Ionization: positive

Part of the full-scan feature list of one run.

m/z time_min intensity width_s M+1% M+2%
576.252 2.26 5.4e3 2 - -
236.995 2.26 4.8e3 3 - -
143.081 2.26 4.0e3 2 - -
315.712 2.27 3.6e3 2 - -
330.825 2.27 1.2e4 2 48 -
312.170 2.27 9.4e3 3 52 -
229.152 2.27 9.2e3 3 - -
373.724 2.27 8.3e3 2 - -
418.265 2.27 7.5e3 2 - -
251.629 2.27 7.5e3 2 - -
328.670 2.27 6.1e3 2 - -
618.380 2.27 5.9e3 2 29 -
270.191 2.27 5.7e3 2 - -
303.500 2.27 4.8e3 2 48 -
428.258 2.27 3.5e3 2 - -
374.221 2.27 3.2e3 3 - -
451.263 2.28 6.9e3 2 22 -
318.842 2.28 6.3e3 2 - -
502.249 2.28 6.2e3 2 - -
181.071 2.28 5.8e3 2 - -
487.324 2.28 3.7e3 1 - -
415.215 2.28 3.6e3 2 - -
415.466 2.28 3.4e3 2 - -
405.202 2.28 3.3e3 2 - -
495.728 2.28 7.5e3 2 71 -
555.791 2.28 3.6e3 2 52 -
301.077 2.28 3.5e3 10 - -
407.194 2.28 3.2e3 2 - -
327.168 2.29 1.4e4 2 - -
543.953 2.29 1.0e4 2 78 -
615.380 2.29 8.4e3 1 - -
516.311 2.29 8.0e3 2 - -
680.357 2.29 7.0e3 5 - -
257.979 2.29 5.9e3 10 - -
235.106 2.29 4.7e3 2 - -
157.083 2.29 3.7e3 3 - -
446.260 2.29 2.0e4 3 24 6
359.656 2.29 1.2e4 3 32 -
419.885 2.29 1.1e4 2 53 -
207.111 2.29 4.4e3 5 - -
169.045 2.29 4.3e3 65 - -
255.942 2.30 1.2e4 3 - -
239.149 2.30 1.1e4 2 - -
358.178 2.30 1.0e4 2 36 -
262.133 2.30 9.4e3 3 - -
201.110 2.30 4.1e3 1 - -
297.921 2.30 1.6e4 2 21 -
298.096 2.30 1.1e4 4 - -
136.061 2.30 4.9e3 5 - -
218.977 2.30 4.3e3 3 - -
396.888 2.31 1.3e4 2 71 -
89.507 2.31 3.2e3 117 - -
408.738 2.31 3.2e3 2 - -
343.198 2.31 6.0e3 2 - -
427.696 2.31 3.5e3 2 - -
476.246 2.31 3.3e3 2 - -
230.138 2.32 4.9e3 6 - -
490.252 2.32 3.7e3 2 - -
634.845 2.32 6.1e3 2 44 -
431.693 2.32 3.8e3 3 - -
346.221 2.33 1.3e4 2 - -
166.122 2.33 1.1e4 2 12 -
601.367 2.33 7.4e3 2 65 -
434.569 2.33 6.9e3 2 72 -
612.360 2.33 6.6e3 2 66 -
623.349 2.33 6.3e3 2 78 -
474.259 2.33 6.1e3 2 49 -
474.506 2.33 5.2e3 2 - -
379.611 2.33 4.3e3 2 - -
431.946 2.33 3.8e3 2 - -
615.129 2.33 3.3e3 3 - -
348.175 2.33 3.2e3 2 - -
435.239 2.33 1.4e4 2 - -
243.044 2.33 1.0e4 2 - -
160.076 2.33 7.4e3 2 - -
133.086 2.33 6.1e3 2 - -
430.726 2.33 4.6e3 2 - -
302.079 2.33 4.3e3 2 - -
273.071 2.33 3.8e3 2 - -
292.172 2.33 3.4e3 2 - -
130.065 2.34 1.7e4 2 16 -
227.078 2.34 1.6e4 3 - -
142.065 2.34 1.5e4 2 - -
306.038 2.34 9.1e3 2 - -
372.999 2.34 7.5e3 2 - -
284.068 2.34 6.8e3 2 - -
447.136 2.34 6.1e3 2 - -
91.054 2.34 4.9e3 2 - -
359.228 2.34 4.0e3 3 - -
290.056 2.34 3.8e3 2 - -
418.223 2.34 3.2e3 2 - -
341.012 2.34 4.6e3 2 - -
480.245 2.35 4.7e3 3 - -
480.043 2.35 4.6e3 3 - -
387.556 2.35 4.1e3 2 55 -
563.286 2.35 3.8e3 3 - -
567.293 2.36 1.7e4 2 - -
574.480 2.36 1.7e4 2 - -
590.062 2.36 1.6e4 2 85 -
472.452 2.36 9.5e3 2 - -
717.600 2.36 8.2e3 2 122 -
588.556 2.36 7.8e3 3 36 -
472.255 2.36 7.1e3 2 - -
574.882 2.36 6.8e3 3 - -
472.655 2.36 6.7e3 2 - -
470.848 2.36 6.3e3 2 - -
588.303 2.36 6.1e3 3 79 -
369.536 2.36 5.9e3 2 - -
471.248 2.36 5.4e3 3 - -
682.097 2.36 5.3e3 2 47 -
599.799 2.36 5.0e3 2 - -
599.548 2.36 4.4e3 2 64 -
594.804 2.36 4.2e3 2 39 -
681.850 2.36 4.2e3 3 117 -
453.206 2.36 4.2e3 2 41 -
727.329 2.36 4.1e3 3 45 -
535.877 2.36 3.8e3 2 - -
394.207 2.36 3.8e3 2 - -
575.081 2.36 3.7e3 1 - -
727.584 2.36 3.6e3 2 - -
581.870 2.36 3.6e3 3 - -
571.485 2.36 3.5e3 3 - -
943.807 2.36 3.4e3 3 157 -
529.273 2.36 3.3e3 3 - -
571.286 2.36 3.2e3 3 - -
574.283 2.37 1.3e4 2 - -
274.588 2.37 1.3e4 1 - -
717.850 2.37 1.2e4 2 49 -
471.046 2.37 7.9e3 2 - -
567.490 2.37 7.6e3 2 - -
461.229 2.37 6.3e3 1 49 -
461.476 2.37 5.8e3 2 - -
510.220 2.37 5.7e3 2 - -
582.076 2.37 4.5e3 2 - -
218.974 2.37 4.2e3 2 - -
532.200 2.37 4.1e3 2 - -
548.165 2.37 3.9e3 2 - -
369.385 2.37 3.8e3 2 - -
714.100 2.37 3.2e3 2 - -
352.202 2.37 9.4e3 2 - -
416.190 2.37 5.3e3 1 - -
386.628 2.37 5.0e3 2 - -
416.440 2.37 4.5e3 2 - -
734.303 2.37 4.3e3 2 - -
346.199 2.37 4.2e3 2 - -
533.286 2.37 3.4e3 1 - -
457.573 2.37 3.2e3 1 81 -
441.332 2.38 8.4e3 2 - -
577.261 2.38 8.3e3 2 28 -
297.666 2.38 4.9e3 3 - -
335.856 2.38 4.4e3 2 - -
221.169 2.38 7.1e3 2 - -
114.091 2.38 6.6e3 2 - -
322.144 2.38 3.9e3 2 - -
374.202 2.38 3.8e3 2 - -
435.485 2.39 1.7e4 2 - -
435.235 2.39 2.0e4 2 52 -
579.975 2.39 9.6e3 2 87 -
292.506 2.39 7.0e3 2 - -
534.292 2.39 6.9e3 2 85 -
400.971 2.39 5.2e3 2 - -
392.144 2.39 4.8e3 2 - -
401.224 2.39 4.8e3 2 - -
371.630 2.39 4.6e3 2 - -
435.982 2.39 3.8e3 2 - -
704.295 2.39 3.5e3 2 - -
255.010 2.39 3.3e3 36 - -
745.336 2.39 3.2e3 2 - -
438.255 2.40 8.0e3 2 43 -
236.070 2.40 5.6e3 10 - -
351.727 2.40 5.5e3 2 - -
167.013 2.40 1.5e4 119 - -
272.936 2.40 6.4e3 3 - -
359.660 2.40 4.9e3 5 - -
370.542 2.40 4.6e3 1 60 -
518.255 2.40 4.4e3 3 - -
574.597 2.40 3.4e3 1 82 -
343.198 2.41 7.7e3 2 47 -
118.122 2.41 5.8e3 7 - -
488.245 2.41 5.2e3 2 - -
414.231 2.41 3.4e3 2 - -
488.732 2.41 1.5e4 2 50 -
218.151 2.41 6.6e3 62 - -
472.926 2.41 6.4e3 2 - -
298.041 2.41 5.4e3 12 - -
338.803 2.41 4.8e3 2 - -
129.978 2.41 4.1e3 102 - -
484.578 2.41 4.0e3 2 - -
336.165 2.41 3.5e3 2 50 -
351.162 2.41 3.4e3 2 - -
132.100 2.41 3.3e3 2 - -
437.569 2.42 1.0e4 2 51 -
437.903 2.42 7.0e3 3 - -
513.251 2.42 6.9e3 2 67 -
655.848 2.42 6.3e3 2 67 -
596.319 2.42 4.8e3 2 64 -
450.554 2.42 3.4e3 2 - -
378.183 2.42 3.2e3 2 - -
598.355 2.42 3.2e3 2 - -
676.084 2.42 1.5e4 3 102 -
455.207 2.42 7.5e3 2 63 -
685.822 2.42 6.3e3 2 - -
332.175 2.42 6.3e3 3 - -
663.340 2.42 6.2e3 3 - -
341.660 2.42 5.7e3 2 - -
350.205 2.42 4.7e3 3 - -
359.208 2.42 4.3e3 2 - -
341.910 2.42 3.8e3 2 - -
619.302 2.42 3.5e3 2 - -
329.130 2.42 3.4e3 2 - -
464.571 2.43 1.1e4 2 84 -
423.746 2.43 1.1e4 2 48 -
558.292 2.43 8.8e3 3 - -
676.838 2.43 8.4e3 2 - -
601.316 2.43 7.8e3 2 34 -
663.330 2.43 6.5e3 3 63 -
530.289 2.43 5.2e3 2 95 -
548.863 2.43 4.7e3 2 - -
332.421 2.43 4.6e3 2 - -
549.064 2.43 4.3e3 2 - -
548.661 2.43 4.3e3 2 - -
218.977 2.43 4.2e3 2 - -
685.567 2.43 3.8e3 2 124 -
511.258 2.43 9.2e3 3 82 -
558.039 2.43 6.5e3 3 84 -
572.623 2.43 5.1e3 2 32 -
429.467 2.43 4.4e3 2 - -
477.220 2.43 4.2e3 2 - -
429.719 2.43 4.0e3 2 - -
321.131 2.43 3.6e3 3 - -
285.691 2.43 3.6e3 2 - -
397.971 2.43 3.5e3 2 - -
475.917 2.44 1.8e4 2 74 -
488.567 2.44 4.1e3 2 - -
713.369 2.44 3.5e3 2 - -
288.169 2.44 3.3e3 2 - -
662.333 2.44 7.7e3 2 96 -
339.202 2.44 5.6e3 2 58 -
366.677 2.44 3.2e3 2 - -
586.288 2.45 9.9e3 2 54 -
504.937 2.45 9.9e3 2 83 -
359.229 2.45 9.3e3 2 - -
498.022 2.45 5.8e3 2 - -
498.270 2.45 5.5e3 2 - -
257.975 2.45 5.0e3 2 - -
627.324 2.45 4.7e3 2 57 -
605.326 2.45 8.1e3 2 58 -
391.195 2.45 7.6e3 2 67 -
513.488 2.45 5.8e3 3 - -
619.756 2.45 5.5e3 3 - -
361.676 2.45 5.4e3 2 - -
393.884 2.45 4.7e3 2 - -
155.156 2.45 4.2e3 2 - -
608.268 2.45 3.8e3 2 - -
452.742 2.45 3.3e3 2 - -
597.280 2.45 3.3e3 2 - -
403.886 2.46 1.2e4 2 71 -
451.240 2.46 6.8e3 3 48 -
452.232 2.46 6.1e3 2 - -
398.233 2.46 4.6e3 3 - -
316.188 2.46 4.4e3 4 - -
513.981 2.46 4.0e3 3 - -
548.949 2.46 3.9e3 2 84 -
401.897 2.46 3.7e3 2 95 -
434.877 2.46 2.0e4 2 59 -
513.735 2.46 7.0e3 3 - -
515.316 2.46 6.6e3 2 - -
257.979 2.46 5.7e3 4 - -
651.805 2.47 1.1e4 2 68 -
447.522 2.47 9.3e3 3 59 -
486.291 2.47 3.1e3 2 - -
319.136 2.47 3.1e3 2 - -
461.250 2.48 1.9e4 2 73 -
687.321 2.48 1.1e4 3 63 -
691.371 2.48 8.6e3 2 68 -
449.862 2.48 8.1e3 2 - -
471.535 2.48 7.3e3 2 47 -
355.927 2.48 6.9e3 3 40 -
473.900 2.48 6.3e3 2 39 -
353.906 2.48 3.7e3 3 - -
646.839 2.48 3.7e3 2 69 -
596.318 2.48 3.1e3 2 71 -
474.236 2.48 9.4e3 3 60 -
662.661 2.48 6.1e3 2 102 -
301.118 2.48 6.1e3 4 - -
454.729 2.48 4.2e3 2 - -
630.809 2.48 4.1e3 2 - -
417.245 2.48 3.9e3 2 - -
485.221 2.48 3.6e3 6 - -
674.283 2.48 3.4e3 2 79 -
715.835 2.49 1.2e4 2 69 -
367.911 2.49 5.5e3 2 - -
382.859 2.49 3.8e3 2 63 -
371.216 2.49 3.5e3 2 - -
502.856 2.49 3.2e3 2 66 -
494.621 2.49 3.2e3 2 95 -
370.211 2.49 1.4e4 2 61 -
554.806 2.49 8.0e3 2 60 -
384.772 2.49 7.5e3 2 49 -
760.881 2.50 1.6e4 3 80 -
174.021 2.50 1.6e4 2 - -
505.264 2.50 1.4e4 3 71 -
490.779 2.50 8.4e3 2 81 -
771.871 2.50 5.8e3 3 93 -
213.983 2.50 4.0e3 3 - -
399.922 2.50 3.7e3 2 - -
448.220 2.50 3.5e3 2 - -
128.019 2.50 1.5e4 76 - -
779.854 2.50 7.3e3 3 86 -
532.891 2.50 4.9e3 3 79 -
365.724 2.50 4.7e3 2 - -
515.245 2.50 4.2e3 1 - -
379.718 2.50 3.9e3 3 54 -
507.591 2.50 3.5e3 2 - -
465.235 2.51 1.0e4 2 - -
273.951 2.51 5.9e3 2 - -
709.339 2.51 4.0e3 3 - -
667.857 2.51 3.5e3 2 - -
120.080 2.52 1.0e4 2 - -
231.907 2.52 8.8e3 15 - -
151.034 2.52 8.7e3 84 - -
280.095 2.52 6.7e3 2 - -
229.145 2.52 4.9e3 3 - -
445.245 2.52 1.9e4 2 79 -
364.187 2.52 9.5e3 2 - -
585.374 2.52 8.5e3 2 - -
371.176 2.52 5.2e3 2 - -
703.398 2.52 4.0e3 2 - -
524.566 2.53 8.0e3 2 55 -
314.544 2.53 6.3e3 2 - -
406.159 2.53 5.0e3 2 - -
402.915 2.53 4.1e3 2 - -
383.189 2.53 3.9e3 2 - -
617.324 2.53 2.1e4 2 25 16
530.554 2.53 2.0e4 3 104 -
393.429 2.53 1.9e4 2 - -
388.933 2.53 1.9e4 2 - -
803.313 2.53 1.8e4 2 81 -
795.331 2.53 1.6e4 2 81 -
417.243 2.53 1.4e4 2 21 -
536.552 2.53 1.4e4 2 - -
521.734 2.53 1.3e4 2 46 -
548.528 2.53 1.3e4 2 79 -
396.671 2.53 1.1e4 2 - -
517.771 2.53 1.1e4 2 - -
528.558 2.53 1.1e4 2 75 -
765.651 2.53 1.1e4 1 65 -
622.294 2.53 1.0e4 2 35 -
842.374 2.53 9.4e3 2 41 -
393.679 2.53 9.3e3 2 - -
398.420 2.53 9.2e3 2 - -
543.206 2.53 8.7e3 2 93 -
504.580 2.53 8.4e3 2 - -
541.205 2.53 8.2e3 2 - -
314.343 2.53 7.9e3 2 - -
557.253 2.53 7.9e3 2 57 -
411.650 2.53 7.0e3 2 44 -
398.671 2.53 6.9e3 1 - -
814.307 2.53 6.8e3 1 - -
304.160 2.53 6.7e3 2 - -
396.419 2.53 5.8e3 2 - -
913.412 2.53 5.5e3 2 - -
553.751 2.53 5.5e3 1 60 -
806.318 2.53 5.4e3 2 88 -
528.219 2.53 5.2e3 2 - -
688.356 2.53 5.2e3 2 - -
787.349 2.53 5.2e3 2 - -
568.536 2.53 4.1e3 2 69 -
393.928 2.53 4.0e3 2 - -
334.630 2.53 3.8e3 2 - -
407.654 2.53 3.8e3 2 - -
457.711 2.53 3.7e3 2 - -
484.881 2.53 3.3e3 3 - -
540.869 2.53 3.2e3 2 - -
761.318 2.53 3.1e3 2 - -
776.355 2.54 2.1e4 3 116 -
295.128 2.54 1.3e4 2 - -
737.842 2.54 1.2e4 2 76 -
361.198 2.54 9.9e3 3 35 -
745.378 2.54 7.3e3 2 36 -
613.782 2.54 6.3e3 1 - -
411.904 2.54 5.2e3 2 - -
505.218 2.54 5.0e3 1 - -
630.307 2.54 4.7e3 3 57 -
304.821 2.54 4.6e3 2 - -
351.887 2.54 4.3e3 2 - -
874.492 2.54 3.8e3 2 - -
406.409 2.54 3.5e3 2 - -
409.521 2.54 1.0e4 2 67 -
437.754 2.54 8.3e3 2 52 -
521.270 2.54 6.1e3 1 - -
456.725 2.54 5.2e3 2 - -
307.394 2.54 4.8e3 2 - -
147.035 2.54 4.1e3 16 - -
648.308 2.54 4.0e3 2 - -
263.138 2.54 3.4e3 3 - -
588.523 2.55 1.9e4 1 85 -
784.694 2.55 9.5e3 2 76 -
416.222 2.55 8.4e3 2 57 -
598.263 2.55 7.2e3 2 44 -
